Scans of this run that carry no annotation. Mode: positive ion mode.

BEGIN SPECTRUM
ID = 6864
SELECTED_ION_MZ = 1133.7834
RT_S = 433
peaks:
70.0677 76
86.0974 162
155.0923 76
226.1293 235
272.1697 1000
273.1792 151
297.1676 179
327.1386 76
371.1738 158
389.1923 127
470.2458 694
471.2550 127
488.2492 552
489.2621 127
497.2995 588
498.2997 316
568.3326 546
569.3382 353
603.3722 76
699.3682 236
700.3906 76
812.4832 102
913.4851 76
914.5261 76
927.4660 76
928.5149 76
929.5001 76
1128.6229 76
1128.7834 76
1129.1990 76
1131.2023 663
1131.3535 981
1131.4858 992
1131.6277 942
1131.7601 191
1131.9351 76
END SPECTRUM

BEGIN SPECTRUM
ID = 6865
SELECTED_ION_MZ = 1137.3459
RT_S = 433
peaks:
226.1293 54
270.1148 18
272.1697 190
273.1792 36
348.0834 18
371.1657 54
389.1868 36
470.2610 72
471.2581 36
488.2586 90
497.2995 110
498.3060 54
568.3360 151
569.3416 90
591.3229 18
771.3833 18
842.4379 18
913.4766 36
928.4807 36
1050.3472 36
1128.6183 36
1131.2164 36
1131.3488 72
1131.4812 54
1131.6324 90
1132.3417 36
1134.0685 36
1134.2010 72
1134.3383 126
1134.4661 72
1134.6460 72
1134.7786 72
1134.9205 72
1135.0673 36
1135.2000 36
1137.3364 1000
END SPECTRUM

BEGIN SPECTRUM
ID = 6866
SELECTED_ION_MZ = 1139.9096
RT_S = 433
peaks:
272.1744 79
470.2336 79
497.2869 79
519.2681 79
924.1477 79
1136.2561 79
1137.2037 373
1137.3459 594
1137.4880 918
1137.6302 1000
1137.7725 705
1137.9242 408
1138.0854 79
1138.2134 79
1139.9209 197
END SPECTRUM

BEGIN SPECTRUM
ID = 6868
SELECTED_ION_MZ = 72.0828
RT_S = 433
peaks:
42.0350 1000
44.0513 286
47.0752 286
51.9398 286
52.8533 333
53.9914 333
54.6491 286
54.8717 286
55.8756 333
56.0491 333
56.2471 286
56.4919 333
56.8463 286
57.0595 667
57.5990 286
57.9547 286
58.5564 286
58.8138 286
59.5099 286
59.7888 286
60.8848 286
61.0527 286
61.3210 286
61.8791 286
62.8992 286
63.3772 286
66.0565 286
67.9604 286
70.0712 333
72.0806 667
END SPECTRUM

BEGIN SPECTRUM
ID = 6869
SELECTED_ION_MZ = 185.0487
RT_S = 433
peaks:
45.0381 80
57.0669 80
59.0727 160
61.0791 80
70.0477 80
71.0759 160
72.0782 240
80.9767 80
84.0017 160
87.1018 1000
91.0596 80
95.0574 80
98.9858 595
102.9723 160
105.1139 80
111.0571 80
112.0099 80
123.9009 68
124.1184 160
125.0093 240
125.8514 68
126.0091 319
126.1306 68
129.0260 68
130.0464 68
134.9707 68
137.1213 68
137.9734 68
142.0693 68
143.1249 68
143.9313 68
144.8534 68
146.9021 68
147.1390 68
167.0602 80
174.8787 80
END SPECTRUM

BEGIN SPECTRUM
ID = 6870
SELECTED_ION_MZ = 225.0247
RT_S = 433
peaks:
44.0513 67
56.0512 67
69.9184 67
70.0665 233
82.9987 100
88.0236 167
89.0246 100
90.0179 1000
94.0693 67
96.0851 805
98.9914 67
101.0179 67
111.0112 67
135.0344 67
136.0258 177
139.1264 67
END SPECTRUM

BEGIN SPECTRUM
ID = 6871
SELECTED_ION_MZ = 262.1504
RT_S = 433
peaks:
56.0544 47
60.0826 93
70.0630 47
71.0748 47
84.0841 1000
85.0314 47
86.0974 456
96.0795 47
98.9844 47
129.1058 93
147.1151 70
158.9613 47
166.9676 70
184.9725 538
202.9850 47
228.0925 47
244.0452 47
END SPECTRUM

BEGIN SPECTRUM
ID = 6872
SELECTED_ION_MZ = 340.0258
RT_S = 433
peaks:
80.0524 100
84.0828 149
85.0443 100
86.1039 100
97.0310 100
99.0599 100
106.0323 100
112.0456 100
123.0592 1000
124.0699 50
125.0801 50
125.9602 50
130.0545 149
131.0484 199
136.0652 783
136.9321 302
137.0670 100
155.0835 100
170.0562 100
173.1009 100
178.0730 100
178.9442 100
181.0692 249
182.0729 249
184.0886 100
193.0405 100
196.9595 368
199.0795 199
216.0369 100
223.0983 100
232.0960 100
232.9596 149
247.0954 100
256.1077 100
257.1005 100
262.9563 100
END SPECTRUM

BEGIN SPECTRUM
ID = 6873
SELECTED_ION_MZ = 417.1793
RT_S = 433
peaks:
70.0689 1000
84.0816 200
85.0832 200
123.0685 400
126.8704 200
127.0953 400
129.1058 200
130.0464 200
131.0468 400
134.0498 200
136.0635 400
136.9354 200
137.0769 200
139.1181 200
144.0393 200
155.0835 800
170.0452 200
179.0458 200
181.0636 200
182.0653 200
187.0809 400
194.1296 200
196.9595 200
204.1380 200
205.1250 400
209.1033 400
213.0932 200
220.9582 200
221.9223 200
227.0748 400
245.0826 600
256.1459 400
257.0306 200
280.0979 200
284.1320 400
294.2144 200
END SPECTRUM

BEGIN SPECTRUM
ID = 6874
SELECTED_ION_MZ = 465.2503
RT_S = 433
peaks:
70.0689 36
121.0764 36
126.0565 107
127.0873 36
136.0685 36
137.8414 36
144.0713 71
155.0537 36
158.0978 36
168.0735 36
170.0598 71
174.0619 36
174.1694 36
175.1222 71
186.0751 36
189.1666 36
201.0335 36
203.1132 36
204.1078 36
218.0639 36
228.1073 36
230.0067 36
232.2523 36
237.1027 36
237.8716 36
244.1506 36
245.1332 143
249.8268 36
260.9637 36
262.1593 440
268.0675 36
269.1247 36
270.9537 36
287.1556 36
402.1657 71
465.2487 1000
END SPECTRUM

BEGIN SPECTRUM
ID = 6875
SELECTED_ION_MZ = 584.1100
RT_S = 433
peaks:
50.9229 140
70.0512 70
97.0310 140
112.0546 1000
136.0619 70
170.0488 70
177.0393 140
191.2152 70
203.9272 70
209.0627 140
220.0879 70
226.0785 70
227.0642 70
245.0650 70
246.1618 70
262.1729 70
274.9822 140
283.0362 70
306.0858 70
306.7156 70
307.0553 70
308.0954 70
314.2260 70
324.0725 934
331.3895 70
355.0477 140
362.0383 70
405.0258 140
415.0971 70
417.0866 70
422.0206 70
434.1075 70
455.0322 70
456.2802 70
465.2365 279
469.9743 70
END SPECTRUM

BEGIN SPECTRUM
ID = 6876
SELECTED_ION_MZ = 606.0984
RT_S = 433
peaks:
72.9099 90
73.8924 90
86.0961 90
97.0269 90
112.0501 90
150.0599 90
166.0681 90
173.1342 90
183.9418 90
202.0830 90
224.8651 90
277.0088 90
282.1314 90
305.0221 90
321.2250 90
322.0871 90
324.0599 90
328.0186 90
346.0568 1000
381.8083 90
394.0647 90
403.0314 90
403.1782 90
420.9790 90
436.3680 90
437.1081 90
444.0491 180
460.0132 90
477.0877 90
495.7178 90
499.6023 90
508.0880 90
510.8668 90
514.1215 90
532.1309 90
588.1078 180
END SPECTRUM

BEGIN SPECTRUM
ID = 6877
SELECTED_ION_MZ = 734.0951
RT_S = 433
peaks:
114.0509 333
136.0685 667
146.1451 333
177.9005 333
192.8082 333
202.8889 333
229.9279 333
241.1078 333
244.9748 333
248.8105 333
303.7594 333
328.1178 333
330.9369 333
340.3835 333
346.0385 667
346.3915 333
348.0833 1000
351.1525 333
354.0897 333
371.2630 333
410.0560 333
422.7138 333
428.0820 667
444.0314 333
454.1722 333
473.9893 333
481.8884 333
489.2028 333
492.9119 333
508.1038 333
519.8637 333
524.1696 333
551.3904 667
572.2490 333
574.4598 333
577.3806 333
END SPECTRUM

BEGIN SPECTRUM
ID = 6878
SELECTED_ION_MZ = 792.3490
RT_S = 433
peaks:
70.0665 500
86.0974 1000
104.0604 500
145.0683 250
155.0887 250
159.0924 250
173.1360 250
221.2047 250
226.1144 250
227.1087 250
245.0672 250
261.8613 250
272.1673 750
285.8283 250
293.1667 250
298.7589 250
306.0514 250
325.7090 250
328.1000 250
353.1436 250
366.1492 250
383.6889 500
388.1172 250
402.2221 250
412.6812 250
426.9922 250
431.1960 250
459.1485 250
470.2242 250
472.2652 250
483.7195 250
488.2428 500
497.2961 500
502.4208 250
510.2126 250
734.0698 750
END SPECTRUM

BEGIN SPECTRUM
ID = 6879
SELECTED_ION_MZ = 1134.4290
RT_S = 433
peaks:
56.0502 52
86.1039 52
183.0793 78
226.1334 52
272.1696 1000
273.1745 104
294.1541 52
297.1747 104
309.2436 52
371.1628 104
389.1838 78
390.1881 52
470.2455 288
471.2518 78
488.2521 343
489.2588 78
497.3024 193
498.2995 78
520.2900 52
568.3424 257
569.3513 130
570.3376 52
699.3939 78
700.3717 78
701.3800 78
771.4142 52
842.4783 52
927.4784 78
970.5182 52
1057.5691 52
1064.1560 52
1131.7784 208
1131.9250 104
1132.0764 78
1132.2041 78
1132.3506 78
END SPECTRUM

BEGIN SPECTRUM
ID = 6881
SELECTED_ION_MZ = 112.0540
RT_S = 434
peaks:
40.0188 296
41.0676 127
42.0350 296
43.0332 148
44.0113 127
47.0174 148
48.9625 127
52.0229 148
53.0118 127
55.9430 127
58.9983 444
61.0265 127
65.0122 296
67.0310 148
68.0149 444
69.0446 444
70.0443 148
70.9446 127
77.8894 127
80.0562 127
80.9325 127
82.0528 127
83.0616 148
84.0353 127
85.0652 127
87.0219 127
88.9213 127
91.0195 127
92.1276 127
94.0394 296
95.0315 1000
95.9488 127
98.9034 127
99.1342 127
108.1280 148
112.0517 296
END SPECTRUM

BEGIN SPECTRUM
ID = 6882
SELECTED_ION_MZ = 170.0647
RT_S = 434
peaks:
44.0505 67
70.0678 82
72.0831 1000
83.0628 80
96.0714 55
109.0771 43
124.0888 139
END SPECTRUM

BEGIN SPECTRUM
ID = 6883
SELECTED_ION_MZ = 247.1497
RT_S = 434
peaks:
44.0495 96
56.0502 64
68.0532 64
70.0666 670
72.0831 713
83.0628 96
84.0469 96
87.0560 64
96.0700 64
108.0623 64
109.0830 96
113.0746 64
116.0726 159
122.0667 64
124.0904 253
132.0802 198
136.0670 1000
148.0680 96
149.0804 127
230.0795 64
END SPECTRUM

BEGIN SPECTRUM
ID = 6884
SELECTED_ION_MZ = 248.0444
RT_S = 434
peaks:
70.0690 65
72.0807 1000
136.0637 54
END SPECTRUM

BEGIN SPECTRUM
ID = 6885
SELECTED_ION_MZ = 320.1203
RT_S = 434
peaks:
66.9321 108
72.0819 539
84.0481 215
86.0975 108
97.0325 108
99.0460 108
99.9629 108
102.0589 108
109.0301 108
117.9317 108
126.0629 108
127.0605 215
128.0732 108
129.9264 215
130.0498 215
135.1195 108
136.0178 108
142.0309 108
143.0191 215
145.0515 108
145.9602 1000
148.0714 108
156.0320 108
157.0307 108
158.9561 108
159.0891 108
169.0681 215
170.0490 108
173.9916 215
177.9494 539
189.0199 431
191.9721 539
205.0911 215
217.9853 215
235.0215 323
241.1626 215
END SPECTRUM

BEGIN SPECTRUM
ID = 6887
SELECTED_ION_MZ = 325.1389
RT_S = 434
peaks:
72.0819 435
97.0284 749
110.0774 177
112.0517 1000
113.0566 387
156.0829 218
170.0600 142
END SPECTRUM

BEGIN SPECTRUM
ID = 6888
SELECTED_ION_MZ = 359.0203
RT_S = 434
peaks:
58.0672 200
70.0678 1000
72.0807 600
80.0676 200
83.0628 200
84.0804 600
97.0297 600
98.9901 200
110.0745 400
112.0547 800
123.0593 600
127.0400 200
129.1059 400
134.0369 200
136.9273 200
143.0410 200
144.0361 200
147.1136 400
156.0811 200
170.0618 200
172.7943 200
179.0479 200
183.9649 200
185.1084 200
196.9479 200
198.8736 200
213.0852 200
220.9563 200
221.0942 200
224.0820 200
226.1675 200
231.1081 400
234.1282 200
244.1772 600
261.0276 400
271.1623 400
END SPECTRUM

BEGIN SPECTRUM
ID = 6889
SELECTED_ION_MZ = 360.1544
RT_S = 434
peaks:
57.0383 48
58.0297 48
63.0644 48
69.0305 48
70.0666 1000
85.0302 144
88.0383 48
97.0339 48
102.0348 48
115.0422 48
123.0577 48
129.1091 48
130.0546 48
136.9356 48
148.0578 48
156.0759 48
163.0629 48
168.0209 48
170.9702 48
179.8555 48
181.1073 96
185.1027 144
189.1243 48
197.1057 48
197.8424 48
203.0774 48
209.0954 96
213.0914 96
217.9231 48
227.1132 48
228.0567 48
231.0932 48
233.7607 48
245.0719 96
246.1246 48
263.0888 96
END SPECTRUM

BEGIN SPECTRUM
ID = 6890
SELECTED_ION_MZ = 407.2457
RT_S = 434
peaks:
46.0634 149
70.0666 598
98.0638 299
112.0651 149
115.0588 149
116.0771 149
123.0655 149
126.0613 598
129.1091 149
130.0594 149
147.0778 149
149.1851 149
150.0601 149
163.0414 149
163.8697 149
171.9179 149
173.0549 149
173.1714 149
195.1239 598
198.1825 149
205.9413 149
213.1344 1000
240.1445 149
242.1129 149
243.9796 299
250.9835 149
283.2470 149
287.2083 149
288.3527 149
295.7523 149
304.1762 149
306.1550 149
309.8868 149
310.1937 748
403.2379 299
407.2467 448
END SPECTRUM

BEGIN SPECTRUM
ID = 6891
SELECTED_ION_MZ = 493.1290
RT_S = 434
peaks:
71.8923 76
72.0819 227
95.0616 76
112.0517 303
116.0529 76
136.0653 151
145.0143 76
170.0600 1000
195.0493 76
213.1385 76
214.0690 76
215.0736 76
252.9824 76
260.0862 227
280.9644 76
287.2822 76
303.3728 76
308.0834 76
310.1813 76
311.7079 76
324.0856 151
332.0452 76
347.8189 76
363.9774 76
372.0979 76
374.1991 76
379.6971 76
383.1555 76
416.2208 76
419.1562 76
421.3314 76
430.1757 76
435.8461 76
451.4782 76
463.5260 76
476.0696 76
END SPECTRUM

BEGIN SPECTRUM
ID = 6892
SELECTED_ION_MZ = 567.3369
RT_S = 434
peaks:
213.1283 94
310.1887 1000
337.2074 75
355.2043 155
438.2877 75
550.1509 56
567.3384 842
END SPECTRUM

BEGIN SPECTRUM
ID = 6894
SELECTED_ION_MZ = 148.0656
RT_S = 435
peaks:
41.0405 132
42.0341 44
56.0502 220
57.0574 44
60.0794 44
71.0475 44
74.0072 132
84.0494 1000
85.0483 326
102.0546 44
106.9068 176
END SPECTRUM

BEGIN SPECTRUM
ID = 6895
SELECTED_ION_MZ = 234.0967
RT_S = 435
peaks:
56.0491 61
80.0512 59
84.0468 97
123.0577 1000
END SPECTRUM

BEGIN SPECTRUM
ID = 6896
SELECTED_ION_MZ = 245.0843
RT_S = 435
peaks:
56.0481 61
58.0510 61
68.0497 121
70.0677 347
74.0036 61
75.0567 61
80.0524 61
83.0423 61
84.0481 182
85.0263 61
88.0369 121
96.0810 61
97.9942 61
102.9652 61
110.0730 61
112.0516 61
113.0566 61
114.0404 182
115.0422 61
115.9090 61
123.0577 1000
128.9542 61
130.0529 61
134.0319 121
142.0358 303
151.8644 61
154.9821 61
156.0213 121
169.0077 52
169.8767 61
182.0275 61
182.9654 61
184.0829 61
192.0772 61
200.0465 61
216.0825 61
END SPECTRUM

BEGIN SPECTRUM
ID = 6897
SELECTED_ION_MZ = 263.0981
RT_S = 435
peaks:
84.0455 1000
85.0846 104
88.0421 97
102.0560 224
116.0437 78
130.0497 78
134.0482 254
136.0423 58
148.0679 58
185.9774 58
END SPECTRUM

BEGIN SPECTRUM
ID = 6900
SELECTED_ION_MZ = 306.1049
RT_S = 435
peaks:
46.0672 56
70.0301 269
74.0072 56
76.0412 56
84.0468 719
85.0301 56
88.0421 1000
102.0574 261
130.0545 749
131.0485 699
136.0439 234
139.0486 56
148.0628 625
153.0705 75
159.0446 75
164.0351 167
168.0681 56
177.0375 188
179.0571 119
181.0655 94
182.0445 56
185.0567 396
186.0234 56
197.0642 94
199.0816 75
203.0712 94
228.0565 167
243.0540 56
271.0695 56
END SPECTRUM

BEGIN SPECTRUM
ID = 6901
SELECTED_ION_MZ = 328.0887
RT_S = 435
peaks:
56.0491 88
66.0348 177
70.0313 177
88.0448 177
98.9844 177
128.0016 177
130.0529 177
131.0501 177
136.0128 88
138.0577 177
148.0628 265
149.0923 88
152.0290 265
155.0748 88
156.0301 354
164.0369 88
168.0171 88
170.0507 265
171.0859 88
177.0450 88
179.0553 88
180.0345 88
181.0542 177
184.1420 88
185.0662 88
197.0602 177
198.0854 177
199.0400 1000
208.1393 177
228.0587 177
236.1408 177
267.0722 354
285.0757 354
310.0548 177
311.0703 177
328.0900 354
END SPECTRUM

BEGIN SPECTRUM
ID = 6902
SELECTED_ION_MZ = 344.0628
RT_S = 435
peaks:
42.9686 73
48.9261 73
70.0642 218
72.0807 145
73.0780 73
80.9818 73
85.0250 73
86.0974 73
88.0382 73
95.0506 73
97.0283 73
98.9872 1000
123.0670 73
124.0653 73
127.9825 73
129.0931 73
136.0685 73
151.0584 73
153.0740 73
164.9219 73
165.0591 145
170.1772 73
174.9996 145
175.1316 145
180.8443 73
187.1176 73
196.9616 73
199.0400 73
221.0899 73
246.0936 73
247.0999 73
251.0546 73
264.9360 145
271.7827 73
299.0433 145
327.0903 554
END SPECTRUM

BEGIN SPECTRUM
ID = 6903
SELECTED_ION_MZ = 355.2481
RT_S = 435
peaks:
84.0829 1000
163.0467 77
204.0417 116
227.0686 77
240.0572 77
258.9359 77
287.9041 77
327.0853 77
END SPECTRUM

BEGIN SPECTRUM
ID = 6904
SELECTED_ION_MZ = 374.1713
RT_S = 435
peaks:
46.0634 55
69.0212 55
70.0666 1000
84.0455 164
101.9425 55
112.0576 55
126.0754 55
127.0890 55
129.1011 55
130.0545 109
131.0469 55
136.0636 109
142.0342 55
148.0662 55
154.1050 55
155.0888 55
155.8686 55
180.0779 55
183.1137 55
190.0220 55
191.9311 55
195.0825 55
197.1095 109
199.1153 484
204.0417 55
209.1034 55
212.0912 55
213.0933 55
226.1356 55
227.1173 109
241.0970 109
245.1245 55
256.2023 55
258.3076 55
259.0988 273
374.1690 218
END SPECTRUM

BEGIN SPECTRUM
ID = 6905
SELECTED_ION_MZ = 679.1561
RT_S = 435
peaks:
123.0623 122
136.0620 305
199.1153 122
203.1073 61
221.1212 122
227.0771 61
232.0939 61
234.0915 122
235.0773 122
241.0904 61
245.0629 61
247.0955 61
250.1135 61
252.1112 61
259.0965 61
277.1072 61
288.1235 61
314.0867 61
316.1299 183
317.1277 183
318.1395 61
348.0834 700
387.1765 244
388.1561 122
428.0531 1000
486.2360 183
500.0769 528
505.8226 122
522.0645 122
539.0784 447
540.0839 505
557.1013 122
601.2682 122
617.2736 122
661.1450 122
662.1246 472
END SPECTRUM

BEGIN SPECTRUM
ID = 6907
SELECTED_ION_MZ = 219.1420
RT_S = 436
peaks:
56.0533 169
69.0737 169
70.0689 169
71.9900 337
84.0816 1000
98.9872 169
123.9041 169
136.9371 169
143.8842 145
145.0175 145
146.0789 169
149.9447 145
151.1362 145
152.9053 145
153.0200 145
155.8019 145
156.0599 145
157.8894 145
159.1917 145
161.8179 145
163.1023 145
167.8149 145
170.1039 145
172.1224 145
173.0732 169
175.9564 145
176.8599 145
177.0767 145
179.7950 145
180.8443 145
187.9143 145
194.7783 145
195.0314 169
198.0676 145
204.0959 169
214.0894 169
END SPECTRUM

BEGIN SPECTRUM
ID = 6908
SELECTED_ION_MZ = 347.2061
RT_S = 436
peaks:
44.0495 333
60.0587 333
71.0677 333
71.9101 333
84.0842 1000
98.9858 1000
100.9205 333
111.0438 333
112.0873 333
113.0386 333
115.0406 333
119.0116 667
120.9743 333
123.1621 333
126.0581 667
129.1058 667
130.0914 1000
134.0303 333
135.0197 333
136.0718 333
137.0424 333
147.1186 667
156.0722 333
159.0995 333
168.0735 667
173.0954 667
174.1009 333
175.1241 667
175.9900 333
177.8687 333
182.0957 333
186.0789 333
201.0276 333
201.9812 333
222.1275 333
347.2055 667
END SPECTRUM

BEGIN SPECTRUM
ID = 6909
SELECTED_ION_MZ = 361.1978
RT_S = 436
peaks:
60.0598 200
70.0665 400
72.0818 400
76.0265 400
84.0494 400
86.1026 400
100.0569 400
115.0919 400
129.1042 200
130.0882 200
136.0636 400
140.9492 200
141.0644 200
147.1220 200
152.0411 200
156.0722 200
158.1013 600
159.0800 400
167.0439 200
175.1241 600
181.0126 200
183.0110 200
187.0772 200
189.1705 200
192.0479 600
195.0864 200
198.9527 600
206.0863 200
209.0973 400
213.9496 200
222.9116 200
224.9600 200
269.1432 400
278.0836 1000
296.1026 400
361.1993 1000
END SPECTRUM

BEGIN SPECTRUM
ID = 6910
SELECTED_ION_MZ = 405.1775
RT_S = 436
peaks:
56.9205 500
57.0648 500
69.0352 500
72.0830 500
83.0628 500
84.0494 500
97.0269 500
102.0560 500
116.0770 500
123.0561 500
129.0707 500
130.0833 500
148.0611 1000
175.1223 500
179.0646 500
182.9767 500
190.8967 500
195.0726 500
205.1412 500
212.1055 1000
218.9303 500
230.1198 1000
233.0669 500
240.0964 500
242.0843 500
258.1088 1000
269.1179 500
276.1628 500
308.0684 500
340.1244 500
345.0119 500
352.1224 500
357.9986 500
361.1806 500
369.1107 500
388.2003 1000
END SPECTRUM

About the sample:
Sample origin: Homo sapiens
Instrument: ABI Sciex 6600 TripleTOF
Material: breast cancer cells
Genotype: wild type
Strain: MCF-7
Sample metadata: treatment: Wild-type; sample source: MCF-7 cell
Title: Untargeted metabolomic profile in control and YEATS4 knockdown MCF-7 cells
